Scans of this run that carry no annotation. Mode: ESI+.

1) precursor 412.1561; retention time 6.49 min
| peak_mz | intensity |
| ----- | ----- |
| 412.1566 | 47 |
| 291.0774 | 31 |
| 283.1335 | 31 |
| 245.0719 | 62 |
| 234.1089 | 31 |
| 216.0951 | 100 |
| 170.0325 | 31 |
| 162.0273 | 31 |
| 142.0359 | 31 |
| 130.0562 | 47 |
| 76.9497 | 16 |
| 76.0303 | 16 |
| 70.0654 | 31 |
| 64.0717 | 16 |

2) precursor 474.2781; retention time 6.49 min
| peak_mz | intensity |
| ----- | ----- |
| 474.2715 | 100 |
| 400.2408 | 13 |
| 341.2064 | 13 |
| 327.1211 | 13 |
| 323.1906 | 20 |
| 281.1718 | 13 |
| 271.1207 | 13 |
| 270.1266 | 13 |
| 244.1312 | 13 |
| 230.1541 | 26 |
| 129.1060 | 62 |
| 126.0598 | 7 |
| 120.0657 | 7 |
| 116.0711 | 7 |

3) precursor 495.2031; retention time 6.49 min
| peak_mz | intensity |
| ----- | ----- |
| 495.1961 | 100 |
| 375.1649 | 7 |
| 358.1346 | 58 |
| 275.0852 | 17 |
| 243.1046 | 13 |
| 220.0381 | 3 |
| 201.0995 | 3 |
| 186.9889 | 3 |
| 179.1175 | 3 |
| 123.0640 | 3 |
| 107.9907 | 3 |
| 90.8667 | 7 |
| 84.0379 | 3 |
| 76.9238 | 3 |

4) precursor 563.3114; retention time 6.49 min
| peak_mz | intensity |
| ----- | ----- |
| 563.3087 | 100 |
| 495.1961 | 48 |
| 377.2530 | 24 |
| 358.1319 | 24 |
| 260.1565 | 24 |
| 245.9968 | 12 |
| 221.1549 | 12 |
| 189.1224 | 24 |
| 187.0793 | 12 |
| 184.1098 | 12 |
| 183.0321 | 12 |
| 156.0653 | 12 |
| 129.1060 | 60 |
| 104.0563 | 24 |

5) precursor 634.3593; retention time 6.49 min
| peak_mz | intensity |
| ----- | ----- |
| 634.3531 | 100 |
| 563.3153 | 13 |
| 514.3325 | 6 |
| 258.1204 | 6 |
| 230.8988 | 3 |
| 229.1149 | 3 |
| 189.1320 | 3 |
| 152.1869 | 3 |
| 151.0586 | 3 |
| 129.8944 | 3 |
| 89.1149 | 3 |
| 86.9760 | 3 |
| 77.0422 | 3 |
| 70.0631 | 3 |

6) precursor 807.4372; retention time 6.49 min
| peak_mz | intensity |
| ----- | ----- |
| 804.9423 | 40 |
| 634.3566 | 100 |
| 557.2709 | 100 |
| 449.2653 | 40 |
| 359.1699 | 40 |
| 283.7771 | 20 |
| 265.7535 | 20 |
| 261.1208 | 20 |
| 258.1068 | 20 |
| 251.1238 | 20 |
| 233.0071 | 20 |
| 223.1553 | 40 |
| 183.7915 | 20 |
| 175.9809 | 20 |

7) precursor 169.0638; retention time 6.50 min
| peak_mz | intensity |
| ----- | ----- |
| 152.0793 | 20 |
| 141.1445 | 20 |
| 134.0678 | 100 |
| 124.0809 | 20 |
| 96.0438 | 64 |
| 80.0952 | 10 |
| 79.0572 | 10 |
| 68.0520 | 10 |
| 67.0575 | 10 |
| 61.9720 | 10 |
| 57.0723 | 20 |
| 55.0186 | 10 |
| 43.0184 | 10 |
| 41.0405 | 10 |

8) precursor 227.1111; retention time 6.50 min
| peak_mz | intensity |
| ----- | ----- |
| 134.0596 | 40 |
| 129.0596 | 27 |
| 123.0296 | 27 |
| 116.0740 | 54 |
| 110.0759 | 27 |
| 100.1174 | 13 |
| 97.0657 | 13 |
| 95.0657 | 27 |
| 84.0455 | 100 |
| 83.0884 | 13 |
| 81.0451 | 13 |
| 70.0654 | 96 |
| 59.0090 | 13 |
| 53.0435 | 13 |

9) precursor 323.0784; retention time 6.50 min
| peak_mz | intensity |
| ----- | ----- |
| 296.8189 | 10 |
| 288.0710 | 10 |
| 231.0525 | 10 |
| 185.0414 | 10 |
| 181.0694 | 10 |
| 177.0375 | 70 |
| 160.0121 | 10 |
| 131.0549 | 14 |
| 130.0529 | 69 |
| 86.0075 | 7 |
| 85.0431 | 10 |
| 84.0481 | 14 |
| 81.0350 | 100 |
| 76.0474 | 7 |

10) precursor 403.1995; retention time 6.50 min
| peak_mz | intensity |
| ----- | ----- |
| 386.2232 | 50 |
| 343.2184 | 50 |
| 341.1880 | 50 |
| 306.1549 | 50 |
| 288.1402 | 50 |
| 274.1976 | 75 |
| 249.1144 | 50 |
| 207.8738 | 50 |
| 185.0816 | 50 |
| 175.1242 | 75 |
| 155.0854 | 50 |
| 148.0611 | 50 |
| 130.0562 | 50 |
| 70.0666 | 100 |

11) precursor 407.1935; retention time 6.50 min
| peak_mz | intensity |
| ----- | ----- |
| 347.0643 | 40 |
| 316.1249 | 40 |
| 303.0643 | 40 |
| 287.1344 | 40 |
| 280.1640 | 40 |
| 257.0646 | 40 |
| 204.1120 | 40 |
| 195.1238 | 40 |
| 187.0792 | 40 |
| 155.0854 | 40 |
| 126.0597 | 100 |
| 112.0784 | 60 |
| 82.0718 | 40 |
| 70.0642 | 80 |

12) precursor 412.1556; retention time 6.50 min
| peak_mz | intensity |
| ----- | ----- |
| 245.0695 | 34 |
| 234.1002 | 67 |
| 216.0949 | 100 |
| 206.1066 | 23 |
| 198.0835 | 34 |
| 188.1032 | 23 |
| 184.0830 | 23 |
| 179.0572 | 34 |
| 152.0706 | 34 |
| 142.0409 | 34 |
| 130.0529 | 57 |
| 116.0180 | 23 |
| 84.0507 | 23 |
| 76.0241 | 34 |

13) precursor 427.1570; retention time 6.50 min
| peak_mz | intensity |
| ----- | ----- |
| 298.1108 | 33 |
| 250.1047 | 60 |
| 216.0908 | 22 |
| 162.0290 | 22 |
| 136.0636 | 100 |
| 133.0673 | 11 |
| 130.0546 | 44 |
| 118.0752 | 11 |
| 110.0744 | 11 |
| 104.0835 | 11 |
| 102.0574 | 11 |
| 84.0494 | 11 |
| 61.0089 | 11 |
| 54.0452 | 11 |

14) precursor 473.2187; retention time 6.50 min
| peak_mz | intensity |
| ----- | ----- |
| 340.9389 | 18 |
| 335.1664 | 18 |
| 270.1287 | 73 |
| 269.3094 | 12 |
| 253.1052 | 100 |
| 252.1157 | 30 |
| 236.0783 | 18 |
| 235.0882 | 38 |
| 225.1034 | 12 |
| 190.0608 | 12 |
| 156.0810 | 30 |
| 126.0629 | 18 |
| 110.0730 | 12 |
| 70.0654 | 24 |

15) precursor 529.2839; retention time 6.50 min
| peak_mz | intensity |
| ----- | ----- |
| 473.2770 | 8 |
| 387.2126 | 22 |
| 382.1876 | 8 |
| 374.0522 | 12 |
| 316.1624 | 100 |
| 270.1241 | 8 |
| 253.0985 | 8 |
| 219.1113 | 8 |
| 169.1083 | 12 |
| 155.0784 | 4 |
| 141.1011 | 8 |
| 115.0904 | 4 |
| 86.0961 | 4 |
| 70.0677 | 4 |

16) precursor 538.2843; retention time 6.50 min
| peak_mz | intensity |
| ----- | ----- |
| 538.2794 | 100 |
| 505.1276 | 31 |
| 433.1070 | 31 |
| 417.0468 | 62 |
| 316.1674 | 47 |
| 283.0530 | 31 |
| 281.0633 | 47 |
| 244.1266 | 31 |
| 173.1325 | 31 |
| 171.0841 | 16 |
| 169.0973 | 31 |
| 150.1668 | 16 |
| 136.0817 | 16 |
| 129.1027 | 31 |

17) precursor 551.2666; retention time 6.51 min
| peak_mz | intensity |
| ----- | ----- |
| 551.2687 | 100 |
| 538.4521 | 3 |
| 436.1922 | 3 |
| 422.2144 | 4 |
| 404.2176 | 3 |
| 376.2134 | 3 |
| 200.0425 | 1 |
| 170.0123 | 3 |
| 142.0057 | 1 |
| 141.8785 | 1 |
| 112.0249 | 1 |
| 100.8768 | 1 |
| 76.0388 | 1 |
| 67.0184 | 1 |

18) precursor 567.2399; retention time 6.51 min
| peak_mz | intensity |
| ----- | ----- |
| 551.2753 | 100 |
| 492.1388 | 60 |
| 438.1904 | 40 |
| 384.0829 | 40 |
| 355.2068 | 40 |
| 310.1935 | 100 |
| 288.0448 | 20 |
| 260.0724 | 20 |
| 243.0387 | 40 |
| 213.1323 | 40 |
| 130.0481 | 20 |
| 129.1027 | 20 |
| 74.0496 | 20 |
| 72.0831 | 20 |

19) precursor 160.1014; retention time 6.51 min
| peak_mz | intensity |
| ----- | ----- |
| 114.0405 | 60 |
| 101.0604 | 40 |
| 100.0781 | 100 |
| 86.0101 | 40 |
| 83.0526 | 40 |
| 80.0563 | 40 |
| 72.0855 | 40 |
| 71.0725 | 40 |
| 70.0678 | 40 |
| 68.0567 | 20 |
| 60.0838 | 60 |
| 59.0015 | 20 |
| 57.0585 | 20 |
| 55.0541 | 40 |

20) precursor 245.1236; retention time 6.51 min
| peak_mz | intensity |
| ----- | ----- |
| 84.0482 | 1 |
| 70.0666 | 100 |

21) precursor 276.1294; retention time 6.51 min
| peak_mz | intensity |
| ----- | ----- |
| 175.1262 | 3 |
| 156.0724 | 3 |
| 155.0889 | 3 |
| 147.0795 | 4 |
| 146.0842 | 5 |
| 130.0530 | 5 |
| 102.0589 | 4 |
| 100.0767 | 4 |
| 96.0452 | 3 |
| 84.0469 | 18 |
| 70.0666 | 100 |
| 60.0587 | 2 |
| 56.0492 | 2 |
| 44.0523 | 27 |

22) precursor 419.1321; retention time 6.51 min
| peak_mz | intensity |
| ----- | ----- |
| 319.1859 | 11 |
| 298.0674 | 16 |
| 149.0272 | 16 |
| 144.0513 | 11 |
| 126.0408 | 38 |
| 122.0744 | 100 |
| 117.0208 | 5 |
| 110.0775 | 27 |
| 85.1041 | 5 |
| 81.0451 | 11 |
| 71.0891 | 11 |
| 70.0713 | 5 |
| 57.0765 | 5 |
| 42.9677 | 5 |

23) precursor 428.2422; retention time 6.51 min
| peak_mz | intensity |
| ----- | ----- |
| 428.2366 | 100 |
| 368.0373 | 37 |
| 348.0916 | 19 |
| 302.3017 | 19 |
| 281.1270 | 19 |
| 226.0936 | 19 |
| 197.1117 | 19 |
| 184.0773 | 80 |
| 169.1029 | 19 |
| 137.0672 | 19 |
| 136.0654 | 37 |
| 130.0562 | 19 |
| 122.0760 | 28 |
| 116.0680 | 19 |

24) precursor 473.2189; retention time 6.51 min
| peak_mz | intensity |
| ----- | ----- |
| 353.1625 | 13 |
| 340.9209 | 13 |
| 326.1737 | 13 |
| 270.1335 | 100 |
| 253.1053 | 93 |
| 252.1181 | 83 |
| 236.0698 | 27 |
| 235.0905 | 40 |
| 225.1057 | 20 |
| 184.0793 | 20 |
| 156.0864 | 20 |
| 126.0598 | 27 |
| 110.0760 | 13 |
| 70.0666 | 13 |

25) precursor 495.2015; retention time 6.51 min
| peak_mz | intensity |
| ----- | ----- |
| 495.1960 | 100 |
| 478.4245 | 6 |
| 375.1458 | 15 |
| 358.1399 | 50 |
| 275.0898 | 9 |
| 270.1335 | 9 |
| 245.1291 | 9 |
| 243.1089 | 6 |
| 238.0887 | 6 |
| 123.0562 | 6 |
| 104.0505 | 3 |
| 86.0414 | 3 |
| 70.0713 | 6 |
| 43.0046 | 3 |

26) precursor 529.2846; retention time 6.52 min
| peak_mz | intensity |
| ----- | ----- |
| 495.1992 | 15 |
| 387.1990 | 15 |
| 382.2125 | 6 |
| 375.2357 | 6 |
| 374.0551 | 6 |
| 316.1576 | 100 |
| 311.1846 | 12 |
| 240.1445 | 9 |
| 214.1369 | 6 |
| 169.1047 | 15 |
| 141.1096 | 6 |
| 115.0890 | 6 |
| 110.0760 | 3 |
| 70.0666 | 6 |

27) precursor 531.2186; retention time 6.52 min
| peak_mz | intensity |
| ----- | ----- |
| 531.2145 | 21 |
| 456.1697 | 5 |
| 450.1832 | 5 |
| 387.1962 | 5 |
| 374.0524 | 5 |
| 354.2303 | 5 |
| 345.1376 | 5 |
| 327.1338 | 100 |
| 316.1726 | 7 |
| 187.0812 | 5 |
| 142.0359 | 5 |
| 140.0215 | 10 |
| 75.9445 | 2 |
| 70.0666 | 5 |

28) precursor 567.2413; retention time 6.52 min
| peak_mz | intensity |
| ----- | ----- |
| 567.2347 | 100 |
| 531.3181 | 9 |
| 451.0543 | 9 |
| 397.1092 | 9 |
| 327.1338 | 9 |
| 310.1788 | 13 |
| 246.0982 | 4 |
| 245.1291 | 9 |
| 243.0542 | 9 |
| 232.0641 | 4 |
| 226.1231 | 9 |
| 206.0361 | 4 |
| 189.8014 | 4 |
| 142.0443 | 4 |

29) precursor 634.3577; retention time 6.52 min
| peak_mz | intensity |
| ----- | ----- |
| 634.3566 | 100 |
| 632.4007 | 5 |
| 628.8538 | 5 |
| 616.3422 | 5 |
| 567.2380 | 7 |
| 547.3198 | 5 |
| 514.3197 | 7 |
| 260.0545 | 2 |
| 258.1204 | 5 |
| 243.0980 | 2 |
| 229.0744 | 2 |
| 211.1469 | 2 |
| 206.0401 | 2 |
| 72.0628 | 2 |

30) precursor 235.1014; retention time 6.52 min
| peak_mz | intensity |
| ----- | ----- |
| 207.8901 | 40 |
| 152.8725 | 40 |
| 151.8680 | 80 |
| 130.0594 | 40 |
| 111.0469 | 20 |
| 102.0618 | 40 |
| 86.0962 | 20 |
| 84.0482 | 100 |
| 83.0065 | 20 |
| 72.0819 | 20 |
| 70.0631 | 20 |
| 65.0043 | 20 |
| 60.0478 | 60 |
| 41.9121 | 20 |

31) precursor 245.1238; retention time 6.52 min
| peak_mz | intensity |
| ----- | ----- |
| 70.0678 | 100 |

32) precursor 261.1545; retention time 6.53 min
| peak_mz | intensity |
| ----- | ----- |
| 261.1525 | 8 |
| 245.1269 | 1 |
| 215.1437 | 7 |
| 130.0546 | 1 |
| 70.0666 | 100 |
| 60.0838 | 2 |

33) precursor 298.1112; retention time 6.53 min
| peak_mz | intensity |
| ----- | ----- |
| 253.0852 | 60 |
| 239.1242 | 40 |
| 193.1169 | 100 |
| 169.0627 | 40 |
| 152.0378 | 40 |
| 151.0534 | 40 |
| 136.0670 | 60 |
| 126.0882 | 20 |
| 121.1013 | 20 |
| 105.9992 | 20 |
| 97.0325 | 40 |
| 86.1001 | 20 |
| 84.0443 | 40 |
| 70.0666 | 20 |

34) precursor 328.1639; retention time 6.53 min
| peak_mz | intensity |
| ----- | ----- |
| 310.0551 | 22 |
| 265.1879 | 22 |
| 236.1346 | 22 |
| 231.1060 | 34 |
| 215.9525 | 22 |
| 185.0970 | 45 |
| 167.0822 | 22 |
| 116.0741 | 22 |
| 98.9831 | 34 |
| 97.0533 | 11 |
| 88.0409 | 11 |
| 75.0263 | 11 |
| 70.0654 | 100 |
| 57.0691 | 11 |

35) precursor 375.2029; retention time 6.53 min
| peak_mz | intensity |
| ----- | ----- |
| 307.0434 | 75 |
| 262.1482 | 75 |
| 245.1225 | 75 |
| 220.0027 | 50 |
| 209.1016 | 50 |
| 147.1153 | 100 |
| 130.0947 | 75 |
| 114.0585 | 25 |
| 89.0658 | 25 |
| 86.0636 | 25 |
| 84.0804 | 75 |
| 81.8670 | 25 |
| 70.0690 | 100 |
| 59.0695 | 25 |

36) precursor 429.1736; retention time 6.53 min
| peak_mz | intensity |
| ----- | ----- |
| 429.1736 | 53 |
| 412.1423 | 4 |
| 372.1522 | 2 |
| 308.1032 | 9 |
| 300.1211 | 35 |
| 233.0650 | 3 |
| 199.0758 | 5 |
| 179.0554 | 8 |
| 162.0291 | 2 |
| 156.0618 | 32 |
| 155.0802 | 2 |
| 122.0744 | 100 |
| 84.0469 | 2 |
| 81.0464 | 3 |

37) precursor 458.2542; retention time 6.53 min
| peak_mz | intensity |
| ----- | ----- |
| 429.1794 | 100 |
| 361.1889 | 17 |
| 343.1848 | 40 |
| 308.1131 | 17 |
| 300.1211 | 39 |
| 197.1097 | 23 |
| 172.1170 | 11 |
| 169.0663 | 11 |
| 156.0671 | 23 |
| 130.0530 | 11 |
| 122.0744 | 84 |
| 116.0771 | 11 |
| 112.0859 | 11 |
| 70.0701 | 11 |

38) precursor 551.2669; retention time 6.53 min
| peak_mz | intensity |
| ----- | ----- |
| 551.2591 | 100 |
| 533.2668 | 3 |
| 458.2582 | 9 |
| 422.2175 | 8 |
| 245.0455 | 3 |
| 244.1882 | 2 |
| 232.0342 | 2 |
| 227.9039 | 2 |
| 213.0011 | 2 |
| 208.2509 | 2 |
| 203.2236 | 2 |
| 197.1077 | 2 |
| 181.0657 | 2 |
| 129.9729 | 2 |

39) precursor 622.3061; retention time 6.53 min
| peak_mz | intensity |
| ----- | ----- |
| 620.3961 | 36 |
| 561.9785 | 36 |
| 551.2690 | 100 |
| 493.2652 | 73 |
| 257.9601 | 18 |
| 245.1071 | 18 |
| 180.0987 | 18 |
| 171.1228 | 18 |
| 132.8842 | 18 |
| 129.1650 | 18 |
| 123.0827 | 18 |
| 76.9916 | 18 |
| 71.0061 | 18 |
| 61.0111 | 18 |

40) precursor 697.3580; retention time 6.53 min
| peak_mz | intensity |
| ----- | ----- |
| 688.3925 | 10 |
| 645.1199 | 10 |
| 622.2983 | 51 |
| 599.3818 | 100 |
| 488.3366 | 10 |
| 390.0165 | 15 |
| 303.1061 | 5 |
| 233.2689 | 5 |
| 232.9685 | 5 |
| 228.8363 | 5 |
| 168.9750 | 5 |
| 125.0614 | 5 |
| 104.0563 | 10 |
| 86.0962 | 5 |

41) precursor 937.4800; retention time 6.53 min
| peak_mz | intensity |
| ----- | ----- |
| 937.4831 | 100 |
| 697.3669 | 6 |
| 697.0923 | 4 |
| 599.3783 | 9 |
| 381.2213 | 2 |
| 366.0287 | 2 |
| 308.0983 | 2 |
| 274.1163 | 4 |
| 265.2062 | 2 |
| 260.8210 | 2 |
| 240.2839 | 2 |
| 185.9085 | 2 |
| 173.1954 | 2 |
| 58.0714 | 2 |

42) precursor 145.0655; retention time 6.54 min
| peak_mz | intensity |
| ----- | ----- |
| 131.9673 | 11 |
| 103.9574 | 14 |
| 62.9306 | 100 |

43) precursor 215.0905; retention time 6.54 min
| peak_mz | intensity |
| ----- | ----- |
| 195.0729 | 27 |
| 156.0601 | 20 |
| 131.9705 | 20 |
| 123.0812 | 88 |
| 122.0745 | 100 |
| 118.0600 | 27 |
| 98.0639 | 20 |
| 84.0456 | 90 |
| 81.0464 | 27 |
| 70.0666 | 20 |
| 68.0486 | 20 |
| 62.9317 | 27 |
| 56.0503 | 27 |
| 42.0360 | 13 |

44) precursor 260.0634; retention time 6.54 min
| peak_mz | intensity |
| ----- | ----- |
| 173.0957 | 11 |
| 127.0052 | 8 |
| 116.0757 | 8 |
| 104.1094 | 16 |
| 98.9887 | 100 |
| 88.0409 | 71 |
| 86.0988 | 8 |
| 71.0595 | 5 |
| 70.0666 | 48 |
| 68.0498 | 5 |
| 60.0500 | 5 |
| 46.0663 | 8 |
| 45.0334 | 5 |
| 42.0342 | 8 |

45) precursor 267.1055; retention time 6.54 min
| peak_mz | intensity |
| ----- | ----- |
| 176.1208 | 67 |
| 146.0452 | 100 |
| 122.0760 | 100 |
| 102.0590 | 33 |
| 101.0619 | 33 |
| 98.9873 | 67 |
| 88.0396 | 67 |
| 84.0469 | 33 |
| 82.0516 | 33 |
| 77.9242 | 33 |
| 75.0458 | 67 |
| 70.0313 | 33 |
| 59.0501 | 33 |
| 56.0313 | 33 |

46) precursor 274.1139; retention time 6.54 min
| peak_mz | intensity |
| ----- | ----- |
| 153.0689 | 15 |
| 145.0651 | 17 |
| 130.0547 | 24 |
| 127.0574 | 9 |
| 125.0048 | 7 |
| 108.0477 | 7 |
| 104.1108 | 23 |
| 102.0561 | 19 |
| 99.0573 | 100 |
| 88.0423 | 7 |
| 84.0443 | 60 |
| 76.0401 | 9 |
| 56.0524 | 7 |
| 42.0360 | 7 |

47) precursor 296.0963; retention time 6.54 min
| peak_mz | intensity |
| ----- | ----- |
| 208.2186 | 25 |
| 152.9507 | 25 |
| 150.0619 | 25 |
| 149.0273 | 25 |
| 145.0685 | 25 |
| 136.0441 | 25 |
| 131.9899 | 25 |
| 104.1079 | 51 |
| 99.0573 | 38 |
| 86.0988 | 25 |
| 84.0469 | 25 |
| 76.0217 | 25 |
| 55.9892 | 13 |
| 46.0673 | 100 |

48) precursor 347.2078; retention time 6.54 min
| peak_mz | intensity |
| ----- | ----- |
| 201.1295 | 10 |
| 198.1292 | 15 |
| 181.1036 | 10 |
| 155.1205 | 10 |
| 147.1137 | 10 |
| 144.0783 | 5 |
| 130.0531 | 20 |
| 129.1044 | 100 |
| 115.0348 | 10 |
| 112.0919 | 10 |
| 102.0547 | 10 |
| 101.0718 | 10 |
| 84.0830 | 42 |
| 60.0479 | 10 |

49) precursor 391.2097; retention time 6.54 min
| peak_mz | intensity |
| ----- | ----- |
| 391.2082 | 100 |
| 373.1968 | 17 |
| 245.1314 | 22 |
| 227.1197 | 5 |
| 199.0799 | 9 |
| 175.1281 | 27 |
| 158.0963 | 32 |
| 149.0256 | 10 |
| 130.0643 | 13 |
| 116.0711 | 21 |
| 115.0890 | 8 |
| 112.0905 | 8 |
| 70.0666 | 19 |
| 60.0457 | 15 |

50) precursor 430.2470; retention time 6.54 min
| peak_mz | intensity |
| ----- | ----- |
| 391.2027 | 33 |
| 301.1252 | 60 |
| 297.1728 | 17 |
| 279.1560 | 17 |
| 245.1380 | 10 |
| 186.1271 | 100 |
| 180.0573 | 10 |
| 169.0627 | 10 |
| 157.0660 | 23 |
| 156.0636 | 20 |
| 129.1060 | 85 |
| 123.0796 | 34 |
| 122.0729 | 67 |
| 84.0881 | 10 |

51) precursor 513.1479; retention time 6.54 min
| peak_mz | intensity |
| ----- | ----- |
| 430.1788 | 27 |
| 378.0888 | 27 |
| 360.0868 | 44 |
| 301.1227 | 20 |
| 280.1031 | 14 |
| 264.0540 | 100 |
| 256.0991 | 14 |
| 250.1027 | 67 |
| 206.0685 | 14 |
| 186.1348 | 20 |
| 184.0755 | 60 |
| 136.0638 | 34 |
| 129.1060 | 14 |
| 86.1027 | 14 |

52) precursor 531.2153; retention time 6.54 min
| peak_mz | intensity |
| ----- | ----- |
| 531.2147 | 34 |
| 401.0314 | 12 |
| 385.1996 | 12 |
| 385.0093 | 12 |
| 360.0815 | 12 |
| 327.1339 | 100 |
| 305.1183 | 12 |
| 287.0418 | 12 |
| 264.0472 | 12 |
| 250.1005 | 12 |
| 243.0521 | 12 |
| 140.0182 | 12 |
| 105.0046 | 12 |
| 70.0690 | 12 |

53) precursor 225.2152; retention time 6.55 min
| peak_mz | intensity |
| ----- | ----- |
| 122.0916 | 6 |
| 120.8849 | 6 |
| 113.1105 | 6 |
| 111.0040 | 19 |
| 105.0320 | 6 |
| 101.0125 | 13 |
| 96.0852 | 100 |
| 84.0469 | 13 |
| 83.0027 | 6 |
| 82.0719 | 6 |
| 79.0597 | 6 |
| 72.0831 | 6 |
| 70.0655 | 25 |
| 44.0505 | 6 |

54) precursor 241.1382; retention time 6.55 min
| peak_mz | intensity |
| ----- | ----- |
| 170.0968 | 9 |
| 153.0689 | 12 |
| 126.1040 | 9 |
| 109.0786 | 30 |
| 98.9790 | 100 |
| 97.0838 | 6 |
| 96.0701 | 12 |
| 95.0630 | 9 |
| 84.0430 | 6 |
| 68.0521 | 3 |
| 58.0693 | 6 |
| 45.0410 | 3 |
| 44.0495 | 3 |
| 41.0397 | 3 |

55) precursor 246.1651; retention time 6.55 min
| peak_mz | intensity |
| ----- | ----- |
| 175.1225 | 12 |
| 158.0998 | 7 |
| 130.0995 | 2 |
| 116.0726 | 9 |
| 115.0875 | 2 |
| 114.0676 | 3 |
| 112.0919 | 3 |
| 98.9776 | 2 |
| 84.0830 | 2 |
| 72.0843 | 1 |
| 71.0701 | 62 |
| 70.0666 | 100 |
| 60.0566 | 7 |
| 44.0505 | 7 |

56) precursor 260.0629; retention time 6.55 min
| peak_mz | intensity |
| ----- | ----- |
| 203.1576 | 9 |
| 173.0235 | 9 |
| 157.0519 | 9 |
| 127.0068 | 12 |
| 114.0691 | 9 |
| 106.1121 | 9 |
| 104.1079 | 25 |
| 98.9859 | 100 |
| 88.0423 | 90 |
| 80.9756 | 9 |
| 71.0713 | 12 |
| 70.0666 | 31 |
| 60.0457 | 16 |
| 42.0360 | 16 |

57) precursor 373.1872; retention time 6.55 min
| peak_mz | intensity |
| ----- | ----- |
| 227.1027 | 9 |
| 226.1274 | 14 |
| 218.0083 | 9 |
| 201.0378 | 9 |
| 175.1299 | 9 |
| 171.9973 | 9 |
| 155.0838 | 34 |
| 148.0612 | 14 |
| 129.1060 | 100 |
| 127.0907 | 18 |
| 116.0787 | 9 |
| 98.9887 | 14 |
| 84.0817 | 30 |
| 70.0655 | 61 |

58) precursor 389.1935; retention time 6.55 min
| peak_mz | intensity |
| ----- | ----- |
| 389.1900 | 100 |
| 274.1118 | 13 |
| 273.1308 | 33 |
| 256.1351 | 10 |
| 255.1172 | 15 |
| 175.1244 | 89 |
| 158.0980 | 47 |
| 155.0838 | 10 |
| 127.0907 | 10 |
| 116.0741 | 39 |
| 112.0890 | 16 |
| 100.0416 | 10 |
| 88.0423 | 26 |
| 70.0655 | 60 |

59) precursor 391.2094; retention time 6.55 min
| peak_mz | intensity |
| ----- | ----- |
| 391.2138 | 100 |
| 373.1996 | 26 |
| 338.1605 | 11 |
| 245.1336 | 37 |
| 227.1218 | 8 |
| 199.0759 | 12 |
| 175.1244 | 29 |
| 158.0945 | 32 |
| 130.0659 | 12 |
| 116.0741 | 13 |
| 115.0905 | 13 |
| 112.0919 | 10 |
| 70.0655 | 12 |
| 60.0446 | 17 |

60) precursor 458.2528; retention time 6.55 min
| peak_mz | intensity |
| ----- | ----- |
| 458.2553 | 100 |
| 391.2027 | 35 |
| 373.2050 | 8 |
| 361.1998 | 15 |
| 343.1823 | 16 |
| 308.1502 | 8 |
| 245.1292 | 11 |
| 213.1304 | 8 |
| 197.1098 | 13 |
| 175.1262 | 11 |
| 169.0646 | 8 |
| 157.1118 | 11 |
| 116.0757 | 8 |
| 70.0690 | 11 |

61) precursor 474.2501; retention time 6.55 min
| peak_mz | intensity |
| ----- | ----- |
| 474.2502 | 100 |
| 458.2614 | 10 |
| 387.1632 | 14 |
| 323.1857 | 10 |
| 264.1500 | 8 |
| 260.1792 | 8 |
| 255.1217 | 10 |
| 215.1211 | 8 |
| 197.1058 | 5 |
| 173.0975 | 5 |
| 129.1092 | 13 |
| 88.0396 | 5 |
| 74.0593 | 5 |
| 70.0678 | 8 |

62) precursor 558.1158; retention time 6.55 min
| peak_mz | intensity |
| ----- | ----- |
| 558.1075 | 100 |
| 549.2516 | 7 |
| 501.0963 | 7 |
| 474.2563 | 11 |
| 458.0989 | 21 |
| 401.0567 | 7 |
| 333.0320 | 7 |
| 325.3494 | 7 |
| 314.0472 | 7 |
| 181.0941 | 7 |
| 180.0950 | 7 |
| 133.0609 | 7 |
| 112.0890 | 7 |
| 86.0988 | 7 |

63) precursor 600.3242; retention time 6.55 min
| peak_mz | intensity |
| ----- | ----- |
| 600.3251 | 31 |
| 582.3122 | 8 |
| 558.1141 | 10 |
| 453.2539 | 10 |
| 387.2102 | 13 |
| 382.2264 | 10 |
| 316.1627 | 100 |
| 311.1872 | 8 |
| 285.1686 | 13 |
| 240.1468 | 5 |
| 214.1246 | 18 |
| 169.1066 | 5 |
| 141.1046 | 5 |
| 70.0643 | 5 |

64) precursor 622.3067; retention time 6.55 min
| peak_mz | intensity |
| ----- | ----- |
| 622.3090 | 100 |
| 618.0217 | 1 |
| 604.3226 | 2 |
| 600.3354 | 1 |
| 493.2560 | 3 |
| 374.0498 | 1 |
| 316.1677 | 2 |
| 229.1234 | 1 |
| 138.9941 | 1 |
| 138.0595 | 1 |
| 136.0769 | 1 |
| 127.0701 | 1 |
| 126.8595 | 1 |
| 58.0682 | 1 |

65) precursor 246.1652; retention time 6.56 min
| peak_mz | intensity |
| ----- | ----- |
| 211.1286 | 5 |
| 175.1262 | 20 |
| 158.0980 | 8 |
| 130.1059 | 5 |
| 116.0726 | 15 |
| 115.0920 | 6 |
| 114.0721 | 7 |
| 112.0890 | 5 |
| 85.0328 | 3 |
| 84.0855 | 5 |
| 71.0713 | 40 |
| 70.0666 | 100 |
| 60.0587 | 9 |
| 44.0514 | 9 |

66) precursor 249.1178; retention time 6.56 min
| peak_mz | intensity |
| ----- | ----- |
| 186.0849 | 7 |
| 175.1281 | 7 |
| 158.0980 | 7 |
| 140.0798 | 10 |
| 130.0563 | 10 |
| 120.0704 | 10 |
| 102.0561 | 20 |
| 84.0469 | 100 |
| 74.0629 | 49 |
| 71.0630 | 10 |
| 70.0678 | 13 |
| 60.0555 | 7 |
| 57.0362 | 7 |
| 56.0502 | 26 |

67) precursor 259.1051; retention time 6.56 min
| peak_mz | intensity |
| ----- | ----- |
| 185.0798 | 11 |
| 172.0009 | 11 |
| 166.0665 | 11 |
| 126.0046 | 15 |
| 125.0017 | 51 |
| 105.1141 | 100 |
| 104.1108 | 52 |
| 98.9873 | 15 |
| 87.1006 | 26 |
| 86.0975 | 18 |
| 84.0482 | 15 |
| 70.0631 | 7 |
| 60.0871 | 7 |
| 56.0513 | 7 |

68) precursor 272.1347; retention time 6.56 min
| peak_mz | intensity |
| ----- | ----- |
| 181.9897 | 33 |
| 175.1243 | 25 |
| 158.0980 | 17 |
| 153.0706 | 17 |
| 150.9843 | 17 |
| 125.0724 | 47 |
| 116.0741 | 33 |
| 112.0860 | 17 |
| 111.0780 | 25 |
| 110.0745 | 17 |
| 97.0796 | 48 |
| 75.0263 | 33 |
| 72.0879 | 17 |
| 70.0643 | 100 |

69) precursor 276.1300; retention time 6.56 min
| peak_mz | intensity |
| ----- | ----- |
| 258.1204 | 14 |
| 167.0877 | 4 |
| 148.0647 | 6 |
| 147.0796 | 6 |
| 146.0825 | 6 |
| 130.0531 | 40 |
| 129.0724 | 7 |
| 102.0547 | 9 |
| 101.0732 | 7 |
| 84.0456 | 100 |
| 83.0616 | 19 |
| 70.0678 | 6 |
| 56.0502 | 4 |
| 44.0533 | 4 |

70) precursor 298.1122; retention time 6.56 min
| peak_mz | intensity |
| ----- | ----- |
| 253.0898 | 75 |
| 239.1243 | 75 |
| 193.1169 | 75 |
| 178.1033 | 50 |
| 169.0627 | 50 |
| 166.1027 | 50 |
| 160.1758 | 50 |
| 152.0309 | 50 |
| 151.0482 | 50 |
| 148.0647 | 50 |
| 136.0703 | 100 |
| 130.0547 | 50 |
| 84.0508 | 50 |
| 83.0693 | 50 |

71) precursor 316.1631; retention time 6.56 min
| peak_mz | intensity |
| ----- | ----- |
| 245.1269 | 3 |
| 219.1156 | 3 |
| 169.1048 | 7 |
| 153.0672 | 2 |
| 148.0647 | 7 |
| 141.1079 | 21 |
| 136.0638 | 1 |
| 130.0482 | 2 |
| 110.0716 | 1 |
| 84.0456 | 1 |
| 81.0338 | 1 |
| 79.8816 | 1 |
| 70.0655 | 100 |
| 44.0533 | 2 |

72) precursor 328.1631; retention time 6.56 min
| peak_mz | intensity |
| ----- | ----- |
| 310.0626 | 13 |
| 283.0414 | 9 |
| 264.1339 | 9 |
| 254.1461 | 9 |
| 213.1345 | 18 |
| 210.0334 | 9 |
| 199.0263 | 9 |
| 196.0654 | 18 |
| 185.0970 | 34 |
| 167.0913 | 9 |
| 116.0726 | 13 |
| 110.0775 | 9 |
| 98.9859 | 13 |
| 70.0678 | 100 |

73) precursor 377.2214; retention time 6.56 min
| peak_mz | intensity |
| ----- | ----- |
| 377.2175 | 100 |
| 359.2206 | 25 |
| 282.1531 | 35 |
| 248.1639 | 46 |
| 230.1542 | 19 |
| 213.0914 | 33 |
| 185.0970 | 24 |
| 175.1243 | 52 |
| 158.0962 | 19 |
| 147.1137 | 59 |
| 130.0883 | 78 |
| 129.1044 | 69 |
| 84.0830 | 56 |
| 74.0605 | 67 |

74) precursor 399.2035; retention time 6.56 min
| peak_mz | intensity |
| ----- | ----- |
| 340.9314 | 17 |
| 284.1371 | 100 |
| 271.0953 | 10 |
| 256.1418 | 25 |
| 250.1049 | 44 |
| 227.1091 | 28 |
| 175.1225 | 10 |
| 155.0872 | 97 |
| 136.0654 | 39 |
| 127.0907 | 14 |
| 116.0726 | 34 |
| 102.0575 | 22 |
| 97.0312 | 14 |
| 70.0666 | 72 |

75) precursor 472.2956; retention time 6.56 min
| peak_mz | intensity |
| ----- | ----- |
| 472.2934 | 100 |
| 375.2439 | 19 |
| 344.1958 | 24 |
| 339.1743 | 14 |
| 326.1839 | 24 |
| 284.1300 | 14 |
| 262.1528 | 77 |
| 244.1356 | 24 |
| 226.1359 | 19 |
| 211.1612 | 14 |
| 183.1519 | 41 |
| 147.1188 | 14 |
| 129.1044 | 26 |
| 70.0655 | 33 |

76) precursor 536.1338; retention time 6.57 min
| peak_mz | intensity |
| ----- | ----- |
| 472.2842 | 23 |
| 461.0906 | 23 |
| 433.1015 | 48 |
| 415.0548 | 23 |
| 386.0578 | 23 |
| 358.0735 | 31 |
| 333.0833 | 31 |
| 326.1839 | 23 |
| 281.0588 | 100 |
| 260.0772 | 47 |
| 258.0662 | 38 |
| 221.0943 | 23 |
| 185.0397 | 23 |
| 147.0694 | 23 |

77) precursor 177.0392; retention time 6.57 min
| peak_mz | intensity |
| ----- | ----- |
| 134.1037 | 10 |
| 115.0604 | 15 |
| 114.0796 | 19 |
| 88.0449 | 24 |
| 85.0419 | 24 |
| 74.0254 | 100 |
| 71.0689 | 72 |
| 70.0313 | 65 |
| 58.0318 | 10 |
| 56.0534 | 5 |
| 55.0260 | 5 |
| 46.0320 | 10 |
| 44.0514 | 5 |
| 43.0203 | 10 |

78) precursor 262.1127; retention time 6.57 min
| peak_mz | intensity |
| ----- | ----- |
| 184.9785 | 100 |
| 158.9597 | 27 |
| 157.0642 | 27 |
| 142.0460 | 27 |
| 136.0424 | 67 |
| 134.0988 | 27 |
| 130.0579 | 53 |
| 88.0422 | 67 |
| 87.0547 | 27 |
| 86.0988 | 27 |
| 84.0456 | 27 |
| 82.0681 | 27 |
| 71.0713 | 27 |
| 70.0643 | 27 |

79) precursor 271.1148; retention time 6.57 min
| peak_mz | intensity |
| ----- | ----- |
| 156.0829 | 7 |
| 152.0725 | 28 |
| 150.0653 | 7 |
| 134.0630 | 7 |
| 125.9951 | 7 |
| 124.0795 | 7 |
| 123.0578 | 14 |
| 110.0745 | 100 |
| 93.0445 | 7 |
| 84.0482 | 7 |
| 83.0680 | 14 |
| 81.0477 | 7 |
| 70.0678 | 7 |
| 66.0132 | 7 |

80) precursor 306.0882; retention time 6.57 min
| peak_mz | intensity |
| ----- | ----- |
| 186.0312 | 32 |
| 185.0454 | 22 |
| 181.0657 | 30 |
| 177.0377 | 78 |
| 160.0122 | 19 |
| 131.0486 | 65 |
| 130.0531 | 100 |
| 113.0372 | 12 |
| 112.0428 | 19 |
| 92.0171 | 33 |
| 85.0419 | 44 |
| 84.0482 | 47 |
| 76.0413 | 42 |
| 74.0629 | 61 |

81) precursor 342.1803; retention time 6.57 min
| peak_mz | intensity |
| ----- | ----- |
| 245.1181 | 22 |
| 227.1048 | 18 |
| 199.1116 | 25 |
| 181.1073 | 18 |
| 177.0396 | 21 |
| 130.0547 | 11 |
| 116.0726 | 14 |
| 113.0417 | 7 |
| 110.0760 | 11 |
| 98.9901 | 7 |
| 85.0419 | 7 |
| 84.0495 | 11 |
| 74.0629 | 7 |
| 70.0666 | 100 |

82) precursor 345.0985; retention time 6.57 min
| peak_mz | intensity |
| ----- | ----- |
| 328.0674 | 20 |
| 310.0576 | 100 |
| 301.1446 | 20 |
| 300.0676 | 27 |
| 296.1005 | 20 |
| 283.0508 | 27 |
| 270.0620 | 20 |
| 253.0294 | 27 |
| 244.0939 | 20 |
| 226.0788 | 20 |
| 199.0243 | 34 |
| 155.0837 | 34 |
| 152.0413 | 27 |
| 70.0678 | 20 |

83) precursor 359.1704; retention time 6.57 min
| peak_mz | intensity |
| ----- | ----- |
| 345.1037 | 7 |
| 341.1624 | 7 |
| 284.1395 | 7 |
| 283.0485 | 7 |
| 209.1016 | 7 |
| 187.0793 | 14 |
| 184.0793 | 14 |
| 155.0855 | 41 |
| 134.0467 | 11 |
| 129.0708 | 7 |
| 127.0907 | 14 |
| 124.0466 | 4 |
| 84.0843 | 7 |
| 70.0678 | 100 |

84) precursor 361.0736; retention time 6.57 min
| peak_mz | intensity |
| ----- | ----- |
| 215.1170 | 60 |
| 214.9871 | 40 |
| 195.0807 | 40 |
| 175.1169 | 40 |
| 172.1134 | 40 |
| 166.0665 | 40 |
| 158.0998 | 40 |
| 136.0670 | 60 |
| 134.0663 | 40 |
| 127.0923 | 40 |
| 122.0714 | 40 |
| 112.0904 | 60 |
| 86.1027 | 40 |
| 70.0655 | 100 |

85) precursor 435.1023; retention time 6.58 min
| peak_mz | intensity |
| ----- | ----- |
| 391.1276 | 50 |
| 361.1944 | 50 |
| 348.0680 | 100 |
| 330.0432 | 50 |
| 226.0725 | 25 |
| 219.8860 | 25 |
| 214.9892 | 25 |
| 209.1382 | 25 |
| 183.0625 | 25 |
| 169.0280 | 25 |
| 167.0822 | 50 |
| 160.9843 | 25 |
| 113.0582 | 25 |
| 60.9189 | 25 |

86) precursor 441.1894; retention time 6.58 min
| peak_mz | intensity |
| ----- | ----- |
| 435.1043 | 49 |
| 309.1452 | 32 |
| 298.1038 | 49 |
| 291.1277 | 32 |
| 273.1215 | 65 |
| 256.0946 | 32 |
| 225.0973 | 100 |
| 208.0705 | 32 |
| 147.0830 | 65 |
| 136.0670 | 32 |
| 130.0547 | 32 |
| 98.0639 | 16 |
| 61.9057 | 16 |
| 60.0642 | 16 |

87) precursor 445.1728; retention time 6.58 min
| peak_mz | intensity |
| ----- | ----- |
| 445.1700 | 100 |
| 427.1672 | 18 |
| 376.8600 | 18 |
| 375.2086 | 18 |
| 358.1240 | 18 |
| 341.0326 | 18 |
| 340.9288 | 18 |
| 330.1989 | 18 |
| 325.1162 | 18 |
| 243.1003 | 26 |
| 200.1441 | 18 |
| 130.1124 | 26 |
| 129.1076 | 35 |
| 123.0593 | 26 |

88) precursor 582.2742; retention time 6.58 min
| peak_mz | intensity |
| ----- | ----- |
| 582.2748 | 100 |
| 564.3065 | 16 |
| 520.1337 | 16 |
| 373.0773 | 16 |
| 306.0887 | 16 |
| 182.1358 | 8 |
| 177.0396 | 8 |
| 172.8295 | 8 |
| 130.0531 | 8 |
| 97.0325 | 8 |
| 92.9645 | 8 |
| 88.0383 | 8 |
| 78.8836 | 8 |
| 47.9101 | 8 |

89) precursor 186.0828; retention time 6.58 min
| peak_mz | intensity |
| ----- | ----- |
| 144.0631 | 50 |
| 128.9383 | 50 |
| 127.0115 | 100 |
| 126.0535 | 50 |
| 123.0718 | 100 |
| 113.0059 | 50 |
| 110.0583 | 50 |
| 100.9927 | 100 |
| 100.0556 | 50 |
| 96.0494 | 50 |
| 91.9443 | 50 |
| 86.0988 | 50 |
| 85.0004 | 50 |
| 70.0737 | 50 |

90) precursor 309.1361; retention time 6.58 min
| peak_mz | intensity |
| ----- | ----- |
| 163.0289 | 17 |
| 162.0237 | 13 |
| 145.0160 | 11 |
| 144.0698 | 27 |
| 142.0326 | 10 |
| 138.0611 | 20 |
| 130.0530 | 20 |
| 126.0582 | 44 |
| 117.0193 | 12 |
| 116.0181 | 11 |
| 85.0497 | 11 |
| 84.0469 | 52 |
| 77.0236 | 24 |
| 76.0229 | 100 |

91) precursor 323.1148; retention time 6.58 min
| peak_mz | intensity |
| ----- | ----- |
| 288.0760 | 11 |
| 231.0505 | 8 |
| 185.0396 | 9 |
| 181.0657 | 14 |
| 177.0377 | 100 |
| 160.0122 | 9 |
| 131.0454 | 31 |
| 130.0514 | 61 |
| 113.0372 | 12 |
| 112.0413 | 8 |
| 92.0184 | 10 |
| 85.0445 | 9 |
| 84.0456 | 11 |
| 76.0425 | 12 |

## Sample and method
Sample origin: Homo sapiens
Mass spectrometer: ABI Sciex 6600 TripleTOF
Material: breast cancer cells
Genotype: wild type
Strain: MCF-7
Sample: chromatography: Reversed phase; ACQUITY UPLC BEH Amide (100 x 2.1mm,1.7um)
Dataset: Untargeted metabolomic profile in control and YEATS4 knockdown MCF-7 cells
